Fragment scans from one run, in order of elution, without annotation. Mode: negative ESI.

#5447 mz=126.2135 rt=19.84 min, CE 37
71.532	100
126.216	65

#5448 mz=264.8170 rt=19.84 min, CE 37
98.949	100
126.905	61
158.820	4
264.821	4

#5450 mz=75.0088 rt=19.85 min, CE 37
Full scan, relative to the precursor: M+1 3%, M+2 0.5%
72.993	7
75.009	100

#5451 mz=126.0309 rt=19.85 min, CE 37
53.236	17
72.574	28
80.225	16
80.229	19
97.063	20
97.345	18
126.031	100

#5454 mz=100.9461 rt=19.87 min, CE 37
84.951	3
100.946	100

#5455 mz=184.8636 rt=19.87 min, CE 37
54.042	5
80.888	4
126.905	100
184.863	37

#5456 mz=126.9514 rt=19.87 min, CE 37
126.905	100
127.049	1

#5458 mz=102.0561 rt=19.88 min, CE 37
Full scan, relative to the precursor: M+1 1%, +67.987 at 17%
56.421	27
62.440	22
72.731	23
80.837	23
94.799	22
102.056	100

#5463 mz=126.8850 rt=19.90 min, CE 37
126.905	100

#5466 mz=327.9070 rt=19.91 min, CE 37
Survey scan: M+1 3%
126.905	100

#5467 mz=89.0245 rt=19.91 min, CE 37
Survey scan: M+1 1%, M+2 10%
59.472	9
71.383	46
78.998	7
89.024	100

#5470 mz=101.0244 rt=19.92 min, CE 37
84.951	100

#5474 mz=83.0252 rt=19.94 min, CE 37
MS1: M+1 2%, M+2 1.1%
70.989	17
70.993	2
83.025	100

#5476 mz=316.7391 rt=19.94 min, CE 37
112.986	40
116.933	3
126.905	31
316.740	100

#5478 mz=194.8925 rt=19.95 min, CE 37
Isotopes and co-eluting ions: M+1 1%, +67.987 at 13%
126.905	100
194.893	3

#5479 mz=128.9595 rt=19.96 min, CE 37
65.391	66
72.598	100
95.439	77

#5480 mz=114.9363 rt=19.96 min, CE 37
55.460	5
78.216	4
104.563	4
114.936	100

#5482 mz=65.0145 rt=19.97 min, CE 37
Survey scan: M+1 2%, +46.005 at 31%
53.057	1
65.014	100

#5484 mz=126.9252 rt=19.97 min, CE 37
126.905	100
127.049	1

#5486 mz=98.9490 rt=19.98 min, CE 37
82.954	4
98.949	100

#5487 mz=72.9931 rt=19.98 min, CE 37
66.281	18
72.993	100

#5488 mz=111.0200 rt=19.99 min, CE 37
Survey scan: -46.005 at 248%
64.019	96
73.296	51
81.108	58
111.020	100

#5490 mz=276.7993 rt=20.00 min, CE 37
126.905	100
276.799	90

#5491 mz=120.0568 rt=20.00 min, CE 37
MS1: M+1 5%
53.750	7
71.319	34
71.323	15
102.240	8
120.057	100

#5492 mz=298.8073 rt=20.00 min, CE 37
53.304	20
55.836	22
62.686	22
71.669	24
82.168	26
126.905	100

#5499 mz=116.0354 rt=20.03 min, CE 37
70.919	9
71.096	20
71.100	16
74.025	10
89.015	100
97.960	9

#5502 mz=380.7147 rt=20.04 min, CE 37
126.905	100
380.714	14

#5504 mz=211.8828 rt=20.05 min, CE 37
126.905	100
211.883	13

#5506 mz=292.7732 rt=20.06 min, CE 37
126.905	100
292.773	36

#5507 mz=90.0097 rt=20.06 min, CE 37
62.971	16
64.086	14
72.773	15
90.010	100

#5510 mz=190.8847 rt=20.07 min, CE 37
79.869	2
171.958	2
174.890	38
190.885	100

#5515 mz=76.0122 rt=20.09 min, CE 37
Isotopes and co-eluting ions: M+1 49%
51.806	12
53.902	11
76.012	100

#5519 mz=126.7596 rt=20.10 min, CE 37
126.905	100
127.049	1

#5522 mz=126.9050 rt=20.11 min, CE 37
126.905	100

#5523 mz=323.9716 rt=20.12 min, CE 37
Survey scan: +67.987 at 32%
63.875	4
71.326	4
72.552	8
75.491	4
116.308	4
126.905	100
130.902	4
165.890	5

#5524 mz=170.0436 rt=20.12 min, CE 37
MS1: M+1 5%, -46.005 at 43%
102.056	100
153.874	6
170.047	8

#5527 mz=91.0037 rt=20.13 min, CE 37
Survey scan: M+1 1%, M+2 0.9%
51.424	76
69.370	66
72.375	100
72.886	72
80.779	68

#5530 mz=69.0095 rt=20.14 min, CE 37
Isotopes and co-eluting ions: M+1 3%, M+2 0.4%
58.378	3
69.009	100

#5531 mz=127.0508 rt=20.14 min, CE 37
126.905	100

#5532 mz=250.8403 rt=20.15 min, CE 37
100.946	100
126.905	11
250.841	13

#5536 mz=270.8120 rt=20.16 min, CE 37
126.905	100

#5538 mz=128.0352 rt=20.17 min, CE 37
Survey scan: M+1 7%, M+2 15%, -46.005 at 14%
53.022	7
113.933	7
128.036	100

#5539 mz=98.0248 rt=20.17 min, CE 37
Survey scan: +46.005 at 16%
60.547	43
61.630	41
62.581	40
72.094	44
72.358	87
72.362	47
77.975	78
93.693	44
98.025	100

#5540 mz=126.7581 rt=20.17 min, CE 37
126.905	100
127.051	1

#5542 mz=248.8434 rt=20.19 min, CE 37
98.949	100
126.905	9
248.844	16

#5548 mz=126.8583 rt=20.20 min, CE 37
126.905	100
127.050	1

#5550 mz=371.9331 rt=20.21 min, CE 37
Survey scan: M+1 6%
126.905	100

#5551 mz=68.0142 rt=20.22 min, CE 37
50.003	81
68.014	100

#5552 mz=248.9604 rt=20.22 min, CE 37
98.949	100
112.986	5
126.905	11

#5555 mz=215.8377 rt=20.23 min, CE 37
59.882	2
60.560	3
72.343	4
116.972	3
126.905	61
215.838	100

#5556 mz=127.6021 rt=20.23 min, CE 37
51.673	85
58.138	100
78.210	87
80.584	90
91.803	84
111.173	88
121.410	87

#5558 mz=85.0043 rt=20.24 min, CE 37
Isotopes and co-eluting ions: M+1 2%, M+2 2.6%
53.947	1
57.993	8
71.112	5
85.004	100

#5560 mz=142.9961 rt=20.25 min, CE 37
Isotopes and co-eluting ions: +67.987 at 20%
50.364	8
75.009	100
93.488	10
116.945	10

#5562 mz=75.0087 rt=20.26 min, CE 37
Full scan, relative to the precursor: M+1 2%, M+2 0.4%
72.993	7
75.009	100

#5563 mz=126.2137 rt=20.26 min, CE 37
62.969	90
64.925	100
66.056	92

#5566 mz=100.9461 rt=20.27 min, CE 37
84.951	3
100.946	100

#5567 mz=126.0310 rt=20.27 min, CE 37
68.140	24
72.574	29
80.995	23
91.487	17
103.600	21
107.071	18
108.581	17
111.252	17
113.738	19
126.031	100

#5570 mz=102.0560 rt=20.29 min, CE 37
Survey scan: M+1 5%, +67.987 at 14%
50.986	23
64.497	24
71.225	100
71.229	50
95.011	22
102.056	55

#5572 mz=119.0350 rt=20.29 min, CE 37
75.009	13
92.025	16
116.016	14
116.037	12
119.036	100

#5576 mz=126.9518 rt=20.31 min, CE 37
126.905	100
127.049	1

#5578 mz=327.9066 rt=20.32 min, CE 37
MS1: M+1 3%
126.905	100

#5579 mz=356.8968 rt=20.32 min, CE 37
72.355	7
88.702	3
116.680	4
126.905	100
282.363	4
283.223	4
298.563	4

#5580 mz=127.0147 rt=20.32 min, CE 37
126.905	100
127.052	1

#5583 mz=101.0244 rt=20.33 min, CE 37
84.951	100

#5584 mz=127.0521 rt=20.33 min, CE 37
126.905	100
127.049	1

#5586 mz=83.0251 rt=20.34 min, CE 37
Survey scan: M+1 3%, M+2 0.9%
51.797	2
59.147	2
64.125	2
65.798	2
70.523	2
72.344	3
72.347	3
83.025	100

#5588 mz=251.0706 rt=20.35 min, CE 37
79.957	17
100.946	100
126.905	12
136.008	4
207.081	25
251.071	18

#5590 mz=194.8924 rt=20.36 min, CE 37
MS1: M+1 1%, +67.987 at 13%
70.990	3
126.905	100
194.893	3

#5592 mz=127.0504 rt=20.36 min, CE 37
126.905	100
127.049	1

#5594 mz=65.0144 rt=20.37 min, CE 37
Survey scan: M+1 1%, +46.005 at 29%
62.889	1
65.014	100

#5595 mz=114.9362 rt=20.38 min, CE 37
72.320	7
73.110	5
79.041	5
114.936	100

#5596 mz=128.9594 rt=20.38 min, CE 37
50.518	94
51.140	100
64.874	92

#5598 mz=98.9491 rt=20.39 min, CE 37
82.954	4
98.949	100

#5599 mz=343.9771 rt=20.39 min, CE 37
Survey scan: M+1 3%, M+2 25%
71.690	8
74.456	9
75.395	9
85.736	9
98.949	100
126.904	8
265.050	8
266.559	9

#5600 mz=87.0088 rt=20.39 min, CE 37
50.259	88
55.524	100
60.452	86

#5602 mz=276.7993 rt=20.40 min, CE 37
126.905	100
276.799	78

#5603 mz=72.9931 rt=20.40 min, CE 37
71.227	100
72.993	25

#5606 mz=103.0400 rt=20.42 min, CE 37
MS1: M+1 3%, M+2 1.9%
57.705	3
59.014	100
68.606	4
68.749	3
72.356	5
90.826	4
103.040	15

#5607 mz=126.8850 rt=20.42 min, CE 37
126.905	100

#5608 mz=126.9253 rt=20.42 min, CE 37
126.905	100
127.049	1

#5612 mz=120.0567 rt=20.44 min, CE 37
58.965	7
65.014	7
120.057	100

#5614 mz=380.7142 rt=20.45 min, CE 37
126.905	100
380.715	12

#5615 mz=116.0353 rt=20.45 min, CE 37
65.014	8
72.035	9
72.046	9
89.015	100
91.868	8

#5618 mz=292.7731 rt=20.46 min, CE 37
126.905	100
292.773	35

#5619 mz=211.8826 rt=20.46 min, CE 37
61.988	4
78.959	4
126.905	100
197.822	4
211.883	8

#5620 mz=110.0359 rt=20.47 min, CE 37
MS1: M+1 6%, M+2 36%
52.448	75
58.030	100
59.637	63
110.036	91

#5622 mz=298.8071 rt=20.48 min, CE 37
58.426	20
69.184	21
72.238	26
92.672	21
102.589	26
126.905	100
268.659	23

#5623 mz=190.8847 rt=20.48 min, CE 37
62.037	2
71.997	10
72.058	3
174.890	41
190.885	100

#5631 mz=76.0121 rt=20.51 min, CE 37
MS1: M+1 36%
71.543	20
71.547	38
76.012	100

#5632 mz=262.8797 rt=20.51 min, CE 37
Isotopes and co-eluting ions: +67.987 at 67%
126.905	100
194.892	14
196.783	6
199.185	6
226.867	6
245.016	8

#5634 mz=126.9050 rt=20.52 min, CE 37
126.905	100
127.049	1

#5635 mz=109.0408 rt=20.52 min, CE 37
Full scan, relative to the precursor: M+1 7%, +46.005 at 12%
54.289	21
54.846	20
67.030	100
72.501	34
109.041	28

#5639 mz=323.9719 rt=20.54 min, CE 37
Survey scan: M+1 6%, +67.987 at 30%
71.860	3
72.548	3
72.552	5
126.905	100
187.708	3
251.950	6

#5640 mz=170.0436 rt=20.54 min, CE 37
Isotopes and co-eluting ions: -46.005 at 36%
58.955	4
58.966	4
61.926	4
102.056	100

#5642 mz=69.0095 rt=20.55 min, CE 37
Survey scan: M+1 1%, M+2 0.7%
50.014	3
69.009	100

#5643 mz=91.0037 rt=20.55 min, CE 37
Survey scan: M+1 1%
50.624	71
55.411	74
56.111	82
72.894	100

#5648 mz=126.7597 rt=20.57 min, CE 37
126.905	100

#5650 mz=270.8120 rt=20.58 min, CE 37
72.338	3
126.905	100

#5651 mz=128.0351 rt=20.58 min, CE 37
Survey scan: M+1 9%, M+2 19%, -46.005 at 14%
52.804	8
62.521	8
70.110	8
72.813	12
83.030	8
93.373	9
99.039	9
113.629	9
116.397	8
128.035	100

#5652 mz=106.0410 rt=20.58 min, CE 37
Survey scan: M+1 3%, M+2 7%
65.014	18
69.565	4
106.041	100

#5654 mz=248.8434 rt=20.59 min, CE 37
98.949	100
112.985	6
126.905	10
248.844	17

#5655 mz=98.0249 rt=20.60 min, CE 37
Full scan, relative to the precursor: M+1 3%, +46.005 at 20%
51.027	42
77.975	75
98.025	100

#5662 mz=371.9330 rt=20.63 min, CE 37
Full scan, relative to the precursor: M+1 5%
126.905	100

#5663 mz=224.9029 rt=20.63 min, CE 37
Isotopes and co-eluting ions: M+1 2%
126.905	100

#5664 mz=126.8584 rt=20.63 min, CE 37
126.905	100
127.050	1

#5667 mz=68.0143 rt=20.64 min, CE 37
50.003	84
68.014	100

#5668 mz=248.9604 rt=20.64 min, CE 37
98.949	100
112.986	4
126.905	11

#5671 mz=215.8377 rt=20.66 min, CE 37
78.083	3
126.905	51
212.196	2
215.838	100

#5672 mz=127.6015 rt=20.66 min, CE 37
52.709	76
54.758	78
60.761	78
64.312	100
67.480	77
83.773	95
120.201	88

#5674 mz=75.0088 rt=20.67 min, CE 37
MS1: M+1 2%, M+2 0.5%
71.111	2
72.993	7
75.009	100

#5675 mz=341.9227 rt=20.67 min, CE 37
50.259	3
72.092	5
126.905	100
269.419	3

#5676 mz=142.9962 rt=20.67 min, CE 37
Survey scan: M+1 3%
70.189	10
72.371	10
73.434	10
75.009	100
88.322	12
95.845	11

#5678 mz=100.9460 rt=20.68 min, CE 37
84.951	4
100.946	100

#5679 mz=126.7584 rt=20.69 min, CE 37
126.905	100

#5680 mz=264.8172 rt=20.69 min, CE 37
98.949	100
112.986	3
126.905	61
128.097	3
264.817	6

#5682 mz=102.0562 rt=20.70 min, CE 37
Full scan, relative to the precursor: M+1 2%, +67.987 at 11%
54.955	51
65.435	55
72.373	76
90.757	50
98.544	43
102.056	100

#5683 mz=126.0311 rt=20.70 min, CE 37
62.874	23
62.967	21
68.497	19
70.774	20
72.571	29
73.344	23
96.593	26
100.021	23
126.031	100

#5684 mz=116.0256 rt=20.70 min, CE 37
64.261	7
66.870	7
74.824	8
89.015	100
116.026	98

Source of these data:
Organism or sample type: Mus musculus
Mass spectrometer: Thermo Q Exactive Plus Orbitrap
Study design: Primary hepatocytes from GLS2 knockout and wild-type mice were compared after a glutamine-free period and 60 min of glutamine resupply. The aim was to find metabolite features altered by GLS2 loss and to test a retention time prediction model for identifying them.
Treatment: 5 mM glutamine resupply after glutamine-free medium
Material: primary hepatocytes
Genotype: GLS2 knockout
Time: 60 min after glutamine
This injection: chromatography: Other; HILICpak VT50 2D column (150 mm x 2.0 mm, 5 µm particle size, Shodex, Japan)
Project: GLS2KO vs WT mouse hepatocytes
